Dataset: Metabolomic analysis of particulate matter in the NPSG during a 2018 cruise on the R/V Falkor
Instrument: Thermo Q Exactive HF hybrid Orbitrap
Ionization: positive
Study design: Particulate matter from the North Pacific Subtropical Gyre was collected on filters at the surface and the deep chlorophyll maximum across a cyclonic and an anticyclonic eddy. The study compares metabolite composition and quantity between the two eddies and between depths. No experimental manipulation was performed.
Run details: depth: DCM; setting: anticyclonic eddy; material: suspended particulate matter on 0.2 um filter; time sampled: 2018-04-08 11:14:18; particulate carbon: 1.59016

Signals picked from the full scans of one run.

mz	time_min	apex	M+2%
67.055	0.06	3.9e4	-
217.109	0.11	1.7e5	-
69.045	0.11	1.7e5	-
231.116	0.13	2.9e5	-
93.022	0.13	2.3e5	-
237.135	0.13	2.1e5	-
197.104	0.13	2.1e5	-
71.061	0.13	1.7e5	-
178.109	0.16	2.8e5	-
232.155	0.16	2.8e5	-
246.135	0.16	2.7e5	-
274.165	0.16	2.6e5	-
223.119	0.16	2.5e5	-
264.181	0.16	2.4e5	-
260.149	0.16	2.4e5	-
232.120	0.16	2.3e5	-
264.146	0.16	2.3e5	-
233.140	0.16	2.0e5	-
144.928	0.16	1.9e5	-
115.051	0.16	1.4e5	-
102.092	0.17	2.8e5	-
260.222	0.19	1.1e5	-
339.264	0.22	9.7e4	-
262.201	0.24	1.1e5	-
492.281	0.24	9.0e4	-
330.264	0.24	7.4e4	-
302.233	0.25	8.6e4	-
108.081	0.27	1.3e5	-
115.095	0.27	6.6e4	-
350.254	0.28	1.7e5	-
450.270	0.28	1.7e5	-
364.197	0.28	1.6e5	-
136.076	0.28	1.6e5	-
396.223	0.28	1.2e5	-
480.281	0.28	9.2e4	-
282.191	0.28	7.5e4	-
328.212	0.28	6.9e4	-
142.123	0.28	6.8e4	-
304.212	0.30	2.9e5	-
316.212	0.30	2.9e5	-
448.291	0.30	1.9e5	-
464.286	0.30	1.8e5	-
452.286	0.30	1.6e5	-
450.307	0.30	1.3e5	-
462.307	0.30	1.3e5	-
434.239	0.30	1.2e5	-
436.291	0.30	1.2e5	-
376.197	0.30	1.2e5	-
410.162	0.30	1.1e5	-
365.104	0.30	1.1e5	-
372.238	0.30	1.0e5	-
320.243	0.30	9.9e4	-
288.113	0.30	9.5e4	-
347.227	0.30	9.1e4	-
421.263	0.30	8.7e4	-
416.264	0.30	8.3e4	-
363.088	0.30	8.0e4	-
506.333	0.30	7.9e4	-
379.253	0.30	7.5e4	-
340.197	0.30	6.8e4	-
520.352	0.30	6.5e4	-
226.108	0.30	6.2e4	-
153.074	0.30	5.4e4	-
263.169	0.30	5.2e4	-
318.228	0.31	3.0e5	-
332.243	0.31	1.8e5	-
480.317	0.31	1.2e5	-
369.135	0.31	1.1e5	-
482.297	0.31	9.1e4	-
398.239	0.31	8.3e4	-
185.165	0.31	5.9e4	-
284.150	0.31	5.5e4	-
321.211	0.33	1.4e5	-
346.259	0.33	1.2e5	-
476.286	0.33	1.2e5	-
334.259	0.33	1.1e5	-
147.102	0.33	8.9e4	-
314.196	0.33	7.2e4	-
169.122	0.33	6.9e4	-
411.278	0.33	6.5e4	-
390.285	0.34	9.9e4	-
309.211	0.34	5.8e4	-
372.202	0.34	4.7e4	-
376.270	0.36	1.1e5	-
380.265	0.36	1.0e5	-
344.243	0.36	7.7e4	-
437.258	0.36	7.2e4	-
408.296	0.36	6.4e4	-
394.281	0.36	6.1e4	-
422.239	0.39	1.4e5	-
395.247	0.39	8.8e4	-
170.089	0.39	5.1e4	-
360.202	0.40	1.9e5	-
368.228	0.40	1.5e5	-
388.269	0.40	1.3e5	-
462.270	0.40	1.2e5	-
412.255	0.40	9.9e4	-
316.248	0.40	8.8e4	-
522.328	0.40	8.0e4	-
420.295	0.40	7.6e4	-
456.281	0.40	6.9e4	-
320.171	0.42	2.8e5	-
149.014	0.42	2.6e5	-
434.275	0.42	2.0e5	-
409.263	0.42	1.2e5	-
430.280	0.42	8.2e4	-
405.269	0.42	7.6e4	-
478.265	0.42	6.9e4	-
379.216	0.42	6.1e4	-
382.208	0.42	6.0e4	-
226.180	0.42	5.3e4	-
305.179	0.45	8.2e4	-
198.149	0.45	6.0e4	-
192.102	0.45	5.2e4	-
255.075	0.45	5.0e4	-
496.312	0.48	1.1e5	-
439.273	0.48	7.3e4	-
406.208	0.48	6.9e4	-
247.167	0.48	5.6e4	-
149.117	0.50	2.8e5	-
410.275	0.50	2.7e5	-
366.213	0.50	2.5e5	-
362.254	0.50	2.0e5	-
478.302	0.50	1.8e5	-
466.302	0.50	1.7e5	-
260.186	0.50	1.7e5	-
337.205	0.50	1.6e5	-
342.108	0.50	1.4e5	-
440.286	0.50	1.4e5	-
446.275	0.50	1.3e5	-
448.254	0.50	1.2e5	-
391.253	0.50	8.7e4	-
520.312	0.50	8.1e4	-
492.317	0.50	7.7e4	-
339.921	0.50	6.7e4	-
536.343	0.50	6.6e4	-
163.112	0.50	6.2e4	-
269.175	0.50	6.2e4	-
216.160	0.50	5.6e4	-
360.238	0.51	2.4e5	-
352.197	0.51	1.9e5	-
307.195	0.51	1.7e5	-
325.205	0.51	1.5e5	-
330.228	0.51	1.5e5	-
310.186	0.51	1.1e5	-
288.217	0.51	1.1e5	-
358.222	0.51	1.1e5	-
291.200	0.51	1.0e5	-
362.181	0.51	8.1e4	-
534.328	0.51	6.5e4	-
506.297	0.51	6.3e4	-
290.232	0.51	6.1e4	-
402.249	0.53	1.6e5	-
390.212	0.53	1.3e5	-
494.297	0.53	1.2e5	-
464.250	0.53	7.5e4	-
309.211	0.53	7.0e4	-
386.217	0.53	5.8e4	-
512.307	0.53	5.3e4	-
330.191	0.57	1.9e5	-
508.312	0.57	8.5e4	-
438.270	0.59	3.0e5	-
410.239	0.59	2.0e5	-
354.212	0.59	2.0e5	-
194.085	0.59	1.9e5	-
354.099	0.59	1.5e5	-
344.207	0.59	1.4e5	-
396.260	0.59	1.3e5	-
151.012	0.59	1.2e5	-
452.249	0.59	8.4e4	-
338.181	0.59	7.9e4	-
426.270	0.60	1.0e5	-
161.096	0.60	5.3e4	-
468.281	0.62	9.2e4	-
510.291	0.62	5.4e4	-
306.228	0.63	1.7e5	-
504.317	0.63	6.9e4	-
318.155	0.63	4.9e4	-
346.186	0.66	1.7e5	-
408.295	0.66	5.6e4	-
241.154	0.66	5.1e4	-
388.233	0.68	1.6e5	-
466.265	0.68	1.0e5	-
333.211	0.68	7.6e4	-
506.297	0.68	7.4e4	-
358.259	0.68	5.8e4	-
436.254	0.69	2.5e5	-
365.237	0.69	1.9e5	-
353.237	0.69	1.9e5	-
418.244	0.69	1.7e5	-
424.255	0.69	1.6e5	-
357.968	0.69	1.4e5	-
276.217	0.69	1.4e5	-
454.265	0.69	1.1e5	-
379.216	0.69	6.6e4	-
534.327	0.69	6.3e4	-
374.290	0.69	5.9e4	-
187.144	0.69	5.8e4	-
240.123	0.71	5.3e4	-
136.105	0.72	1.1e5	-
